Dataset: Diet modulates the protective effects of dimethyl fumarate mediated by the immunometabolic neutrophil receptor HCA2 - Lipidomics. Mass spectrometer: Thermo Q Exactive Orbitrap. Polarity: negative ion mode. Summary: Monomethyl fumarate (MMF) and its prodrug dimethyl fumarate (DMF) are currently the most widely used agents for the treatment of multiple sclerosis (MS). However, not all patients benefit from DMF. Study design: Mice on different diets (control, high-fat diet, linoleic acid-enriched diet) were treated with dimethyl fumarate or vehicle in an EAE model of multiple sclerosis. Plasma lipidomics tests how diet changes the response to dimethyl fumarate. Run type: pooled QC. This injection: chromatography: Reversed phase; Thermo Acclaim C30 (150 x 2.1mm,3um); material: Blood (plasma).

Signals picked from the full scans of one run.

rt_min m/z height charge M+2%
7.34 670.5273 8.3e4 1 -
7.34 716.5338 7.6e4 1 -
7.34 1396.7948 5.9e4 1 41
7.34 630.4777 4.2e4 1 -
7.37 934.5051 1.1e5 1 14
7.37 1002.4932 8.6e4 1 -
7.37 656.8855 7.1e4 - -
7.37 1070.4816 6.3e4 1 -
7.37 1138.4688 4.9e4 1 -
7.37 1206.4570 3.5e4 1 -
7.37 792.8607 2.7e4 - -
7.37 1274.4442 2.7e4 - -
7.39 1193.7520 3.2e4 - -
7.41 818.5560 1.0e5 1 18
7.41 760.4924 4.3e4 1 -
7.41 812.5455 3.4e4 - -
7.43 1214.4988 1.3e5 1 -
7.43 951.2353 7.8e4 1 69
7.43 1282.4836 7.7e4 1 -
7.43 1350.4743 5.8e4 1 -
7.43 1418.4613 4.6e4 - -
7.43 481.4260 3.7e4 - -
7.43 778.5142 3.7e4 - -
7.43 1224.4469 3.6e4 - -
7.43 1000.5073 3.4e4 1 -
7.43 578.8692 3.1e4 - -
7.46 764.5247 3.0e5 1 -
7.46 1010.5360 2.9e5 1 23
7.46 652.4561 2.6e5 1 10
7.46 814.5409 2.4e5 1 17
7.46 1078.5229 2.2e5 1 21
7.46 960.5181 2.0e5 1 20
7.46 1028.5077 1.9e5 1 15
7.46 592.4347 1.8e5 1 -
7.46 1146.5107 1.6e5 1 18
7.46 1096.4949 1.2e5 1 22
7.46 1232.4692 6.8e4 1 -
7.46 1156.4666 5.3e4 1 -
7.46 1300.4579 5.3e4 1 -
7.46 1050.1517 4.5e4 - -
7.46 1422.8116 4.4e4 1 -
7.46 864.5327 3.8e4 - -
7.46 1052.1537 3.3e4 - -
7.46 932.5208 3.2e4 1 -
7.46 1068.4941 3.0e4 - -
7.46 1293.4443 2.8e4 1 -
7.48 892.5323 3.6e5 1 12
7.48 1218.7448 1.4e5 1 37
7.48 1353.9463 1.1e5 - -
7.48 1164.4820 1.0e5 1 22
7.48 827.5554 9.7e4 - -
7.48 1342.9146 8.9e4 1 -
7.48 417.3371 6.8e4 1 -
7.48 463.3429 5.6e4 - -
7.48 1088.4779 5.3e4 1 -
7.48 721.5507 4.8e4 1 -
7.48 720.4444 4.3e4 - -
7.48 1174.4364 3.7e4 1 61
7.48 1368.4441 3.6e4 - -
7.48 1310.4137 2.9e4 - -
7.48 1092.5396 2.8e4 - -
7.48 1360.4255 2.7e4 - -
7.53 980.6049 3.8e5 1 18
7.53 608.2653 3.3e5 1 -
7.53 842.5170 3.2e5 1 -
7.53 970.5763 3.2e5 1 49
7.53 598.2366 3.2e5 1 -
7.53 978.4912 1.9e5 1 12
7.53 622.3174 1.5e5 1 -
7.53 588.2080 1.3e5 - -
7.53 901.5444 1.1e5 1 23
7.53 1114.4654 9.8e4 1 -
7.53 771.5659 8.9e4 1 -
7.53 622.2806 8.6e4 1 -
7.53 590.2045 7.0e4 - -
7.53 770.4980 6.6e4 - -
7.53 553.2389 6.0e4 - -
7.53 1250.4390 5.9e4 - -
7.53 1106.4489 5.9e4 1 40
7.53 1020.4898 5.1e4 - -
7.53 810.4385 4.7e4 1 -
7.53 608.8086 3.9e4 - -
7.53 1242.4215 3.9e4 - -
7.53 888.5774 3.3e4 1 -
7.53 1225.4530 2.8e4 1 -
7.53 800.4092 2.7e4 - -
7.55 910.5042 2.7e5 1 15
7.55 820.5139 2.6e5 1 -
7.55 1046.4786 1.5e5 1 -
7.55 612.2885 1.0e5 - -
7.55 988.4465 8.3e4 1 -
7.55 1182.4543 7.8e4 1 -
7.55 920.4598 6.7e4 - -
7.55 1056.4351 6.6e4 1 -
7.55 950.5118 6.1e4 1 -
7.55 1124.4235 5.3e4 1 -
7.55 842.5550 4.6e4 1 -
7.55 1038.4614 4.5e4 - -
7.55 1036.4512 3.8e4 - -
7.55 1260.3967 3.6e4 1 -
7.55 888.5018 3.5e4 - -
7.55 870.5868 3.3e4 1 -
7.55 968.4644 3.2e4 - -
7.55 782.4916 2.8e4 - -
7.58 782.6387 5.2e4 - -
7.58 1372.7935 5.1e4 - -
7.58 1541.8161 3.7e4 - -
7.58 710.4770 2.9e4 - -
7.64 632.4929 1.2e5 1 -
7.66 1339.7343 8.5e4 1 -
7.66 853.6754 6.0e4 1 -
7.66 791.5164 2.9e4 - -
7.70 765.5767 2.3e5 1 -
7.70 1271.7465 1.7e5 1 34
7.70 1014.4624 1.4e5 1 25
7.70 1082.4488 1.2e5 1 30
7.70 847.5975 1.2e5 1 -
7.70 946.4751 1.0e5 1 -
7.70 1150.4374 8.3e4 1 38
7.70 907.5351 7.7e4 1 -
7.70 438.0978 6.5e4 - -
7.70 1218.4238 6.4e4 1 -
7.70 1276.4561 6.3e4 1 -
7.70 428.0691 5.7e4 - -
7.70 781.4870 5.0e4 - -
7.70 925.5798 4.8e4 - -
7.70 1228.3818 4.5e4 - -
7.70 788.5209 4.2e4 - -
7.70 924.6265 4.1e4 - -
7.70 1160.3949 4.1e4 - -
7.70 700.5370 3.6e4 - -
7.72 836.5447 2.2e5 1 20
7.72 1140.4812 1.6e5 1 25
7.72 1208.4697 1.1e5 1 28
7.72 559.4730 7.8e4 1 -
7.72 705.5546 6.5e4 1 -
7.72 1062.4680 6.4e4 - -
7.72 1217.5429 5.9e4 - -
7.72 1557.0900 5.9e4 - -
7.72 875.4928 5.1e4 - -
7.72 1344.4486 5.0e4 - -
7.72 924.5767 4.9e4 - -
7.72 844.5702 4.7e4 - -
7.72 877.5420 4.4e4 - -
7.72 771.5176 4.3e4 - -
7.72 1130.4534 4.0e4 - -
7.72 1225.7437 3.9e4 - -
7.72 1154.5001 3.6e4 - -
7.72 1018.5251 3.5e4 1 -
7.72 800.6217 3.4e4 - -
7.72 859.5041 3.3e4 - -
7.72 927.4916 3.3e4 - -
7.72 612.8687 3.2e4 - -
7.72 409.3109 3.2e4 - -
7.75 807.5027 3.6e5 1 17
7.75 1064.4784 2.5e5 1 28
7.75 1072.4939 2.3e5 1 32
7.75 1132.4653 1.8e5 1 41
7.75 1200.4524 1.4e5 1 40
7.75 736.4904 1.3e5 1 -
7.75 1268.4384 1.3e5 1 32
7.75 1606.1038 9.6e4 1 -
7.75 1674.0951 9.3e4 1 82
7.75 786.5081 8.9e4 1 -
7.75 850.4761 8.7e4 - -
7.75 1044.4930 7.7e4 1 -
7.75 908.5171 7.3e4 1 -
7.75 1180.4677 6.4e4 - -
7.75 1068.5384 5.8e4 1 -
7.75 1214.4683 5.7e4 - -
7.75 1462.4465 5.6e4 - -
7.75 1116.4891 5.5e4 - -
7.75 894.5869 5.4e4 1 -
7.75 1286.4125 5.4e4 - -
7.75 1136.5261 5.1e4 - -
7.75 1078.4913 4.8e4 - -
7.75 1272.5009 4.3e4 - -
7.75 1167.5330 4.2e4 - -
7.75 1235.5183 4.1e4 - -
7.75 554.8362 4.0e4 - -
7.75 1198.4426 4.0e4 - -
7.75 994.4804 3.9e4 1 -
7.75 1098.5499 3.8e4 - -
7.75 326.9029 3.3e4 - -
7.75 1760.0525 3.2e4 - -
7.75 926.4903 3.2e4 - -
7.75 1829.0454 3.1e4 - -
7.75 1150.5581 2.9e4 - -
7.79 796.5139 3.2e5 1 -
7.79 1004.5067 3.0e5 1 34
7.79 1190.4970 2.8e5 1 -
7.79 1258.4829 1.8e5 1 17
7.79 996.4912 1.5e5 1 34
7.79 1326.4712 1.5e5 1 -
7.79 864.5751 1.2e5 1 -
7.79 1656.1206 1.2e5 1 -
7.79 1336.4246 1.1e5 1 -
7.79 1742.0803 1.1e5 1 -
7.79 840.5316 1.0e5 1 -
7.79 867.5511 9.3e4 - -
7.79 1724.1093 8.9e4 1 -
7.79 1112.4809 8.7e4 1 -
7.79 1860.0793 8.0e4 - -
7.79 1792.0955 8.0e4 1 -
7.79 976.5055 7.8e4 1 -
7.79 1810.0655 7.5e4 1 -
7.79 1878.0560 7.2e4 1 -
7.79 932.5640 7.0e4 1 -
7.79 846.5563 6.9e4 1 -
7.79 1204.5141 6.8e4 - -
7.79 1210.4069 6.1e4 - -
7.79 1003.5260 6.1e4 - -
7.79 864.5017 5.8e4 1 -
7.79 1278.3927 5.3e4 - -
7.79 1000.5510 5.1e4 - -
7.79 1946.0407 5.0e4 - -
7.79 1207.4870 4.8e4 - -
7.79 1404.4149 4.8e4 - -
7.79 1353.5174 4.4e4 - -
7.79 1099.5476 4.4e4 - -
7.79 815.5638 3.7e4 - -
7.79 1693.0681 3.5e4 - -
7.81 1394.4594 7.7e4 - -
7.81 1448.8243 5.7e4 1 -
7.81 795.5583 5.5e4 - -
7.81 1303.5076 4.8e4 - -
7.81 935.5376 4.4e4 - -
7.85 862.5616 1.1e5 - -
7.85 1146.4808 5.3e4 - -
7.85 1292.4150 2.8e4 - -
7.88 703.5398 1.4e5 1 -
7.88 1663.0783 1.2e5 1 -
7.88 1731.0656 1.1e5 1 -
7.88 1799.0505 8.4e4 1 -
7.88 828.5205 8.1e4 1 -
7.88 1029.5108 7.7e4 - -
7.88 1817.0302 5.1e4 - -
7.88 1384.7927 4.0e4 - -
7.90 1093.4184 2.4e5 1 27
7.90 1161.4049 2.1e5 1 -
7.90 1229.3920 1.1e5 1 -
7.90 1716.0439 8.4e4 1 -
7.90 1613.0585 7.1e4 1 91
7.90 1867.0408 6.7e4 - -
7.90 1297.3782 5.8e4 - -
7.90 1936.0266 5.3e4 - -
7.90 970.4735 4.7e4 - -
7.93 1197.4554 3.6e5 1 13
7.93 893.5348 1.3e5 - -
7.93 915.4788 1.3e5 1 61
7.93 1738.0240 1.1e5 1 -
7.93 1333.4278 1.1e5 1 -
7.93 602.4820 1.1e5 - -
7.93 1211.4711 1.1e5 - -
7.93 1806.0097 9.1e4 1 56
7.93 1007.5116 8.0e4 1 -
7.93 1143.4832 7.3e4 - -
7.93 831.5477 6.6e4 1 -
7.93 1078.4656 6.4e4 - -
7.93 808.5493 5.9e4 - -
7.93 1121.4388 5.6e4 - -
7.93 1749.0380 5.1e4 1 -
7.93 1246.4826 4.6e4 - -
7.93 1076.5017 4.6e4 - -
7.93 1214.4444 4.6e4 - -
7.93 940.5302 3.4e4 - -
7.96 1265.4409 1.7e5 1 -
7.96 960.5211 1.7e5 - -
7.96 1707.0661 1.6e5 1 -
7.96 1775.0507 1.6e5 1 -
7.96 1843.0358 1.4e5 1 -
7.96 942.4972 1.1e5 1 -
7.96 1096.4951 9.3e4 - -
7.96 1401.4166 8.5e4 - -
7.96 378.1527 6.6e4 - -
7.96 863.5637 5.5e4 - -
7.96 768.6221 5.5e4 - -
7.96 1010.4825 5.4e4 - -
7.96 899.5353 4.0e4 - -
7.98 1166.4975 3.8e5 1 17
7.98 1639.0785 2.4e5 1 39
7.98 1234.4834 2.2e5 1 28
7.98 1912.0302 1.4e5 - -
7.98 1302.4714 1.4e5 1 -
7.98 1812.0846 1.3e5 1 49
7.98 1801.0639 1.1e5 1 -
7.98 1044.5403 9.2e4 1 -
7.98 1109.6948 8.9e4 - -
7.98 1180.5147 8.2e4 - -
7.98 1979.0084 7.7e4 - -
7.98 1632.1173 7.7e4 1 -
7.98 1047.5113 7.6e4 - -
7.98 1063.6897 7.3e4 - -
7.98 1370.4603 7.1e4 1 -
7.98 1223.4696 7.0e4 1 -
7.98 1329.5161 6.4e4 - -
7.98 1701.1123 6.3e4 - -
7.98 1718.0673 6.2e4 - -
7.98 1939.0307 5.8e4 - -
7.98 1092.4928 5.3e4 - -
7.98 1650.0975 5.1e4 1 -
7.98 1024.5050 5.1e4 - -
7.98 1125.5587 5.1e4 - -
7.98 1438.4474 5.0e4 - -
7.98 979.5226 4.8e4 - -
7.98 767.4869 4.2e4 - -
7.98 1359.4445 3.5e4 - -
8.02 1019.5098 3.3e5 1 24
8.02 1608.1192 2.9e5 1 49
8.02 1087.4969 2.3e5 1 26
8.02 983.4613 2.3e5 1 25
8.02 1676.1071 2.0e5 1 48
8.02 1187.4199 1.9e5 1 -
8.02 1744.0928 1.9e5 1 45
8.02 1051.4499 1.6e5 1 31
8.02 816.5314 1.5e5 1 39
8.02 840.5772 1.5e5 1 -
8.02 1254.3953 1.3e5 1 37
8.02 1155.4837 1.3e5 1 -
8.02 1665.0930 1.2e5 1 -
8.02 1733.0784 1.1e5 1 75
8.02 717.5195 9.9e4 - -
8.02 843.5509 9.8e4 - -
8.02 908.5634 9.4e4 1 -
8.02 1880.0691 9.0e4 1 70
8.02 1870.0526 7.2e4 1 -
8.02 1900.9993 7.0e4 - -
8.02 1768.0903 6.4e4 1 -
8.02 1582.1034 6.0e4 1 -
8.02 693.4713 6.0e4 - -
8.02 1937.0409 5.8e4 - -
8.02 941.4894 5.5e4 - -
8.02 2006.0285 4.8e4 - -
8.02 782.5342 4.6e4 - -
8.02 954.5081 4.5e4 - -
8.02 968.5176 3.8e4 - -
8.02 1193.5456 3.5e4 - -
8.02 2036.9697 3.5e4 - -
8.07 1108.4657 3.3e5 1 18
8.07 1176.4536 2.1e5 1 26
8.07 762.5059 1.5e5 1 -
8.07 1244.4401 1.4e5 1 29
8.07 870.5867 1.3e5 - -
8.07 1119.4339 1.3e5 1 -
8.07 968.5628 1.1e5 - -
8.07 1312.4260 1.0e5 1 -
8.07 1323.3912 6.9e4 - -
8.07 976.5519 6.6e4 - -
8.07 1380.4131 6.1e4 1 -
8.07 1751.0474 5.6e4 - -
8.07 880.5327 4.7e4 - -
8.07 1291.4594 4.7e4 1 -
8.07 1248.5032 4.1e4 - -
8.07 1820.0457 3.7e4 - -
8.07 1391.3805 3.7e4 - -
8.12 969.4939 2.7e5 1 16
8.12 762.5745 2.0e5 - -
8.12 1037.4818 1.8e5 1 22
8.12 1105.4685 1.4e5 1 29
8.12 933.4449 1.2e5 1 -
8.12 730.5483 8.6e4 - -
8.12 1069.4171 8.2e4 - -
8.12 782.4980 7.2e4 - -
8.12 1173.4579 7.2e4 1 -
8.12 1137.4067 5.2e4 1 -
8.12 1616.0810 5.0e4 - -
8.12 918.5002 4.3e4 - -
8.12 891.4778 3.2e4 - -
8.16 716.5692 2.4e5 1 13
8.16 1241.4420 4.4e4 1 -
8.16 719.4875 3.1e4 - -
8.19 1542.8302 1.2e5 1 39
8.19 726.5320 6.4e4 - -
8.19 1610.8175 6.0e4 1 -
8.19 790.5082 3.4e4 - -
8.19 926.5923 2.8e4 - -
8.22 1063.4982 8.5e4 1 -
8.22 959.4608 6.9e4 - -
8.22 1095.4348 4.1e4 - -
8.22 1163.4261 3.6e4 - -
8.24 956.4888 2.5e5 1 15
8.24 927.5243 2.3e5 1 17
8.24 1024.4754 1.8e5 1 19
8.24 1092.4608 8.3e4 1 -
8.24 1034.4325 6.0e4 1 -
8.24 1131.4859 5.7e4 - -
8.24 1027.4474 4.9e4 1 -
8.24 1228.4379 4.2e4 - -
8.24 408.9062 3.6e4 - -
8.24 778.5399 2.9e4 - -
8.24 809.5170 2.8e4 - -
8.27 838.5613 2.7e5 1 -
8.27 804.5202 1.0e5 - -
8.27 909.5519 6.0e4 - -
8.27 1160.4486 5.8e4 1 -
8.27 1170.4056 3.8e4 - -
8.27 906.5486 3.6e4 - -
8.27 326.9032 3.0e4 - -
8.27 622.8244 2.7e4 - -
8.27 1267.4568 2.7e4 - -
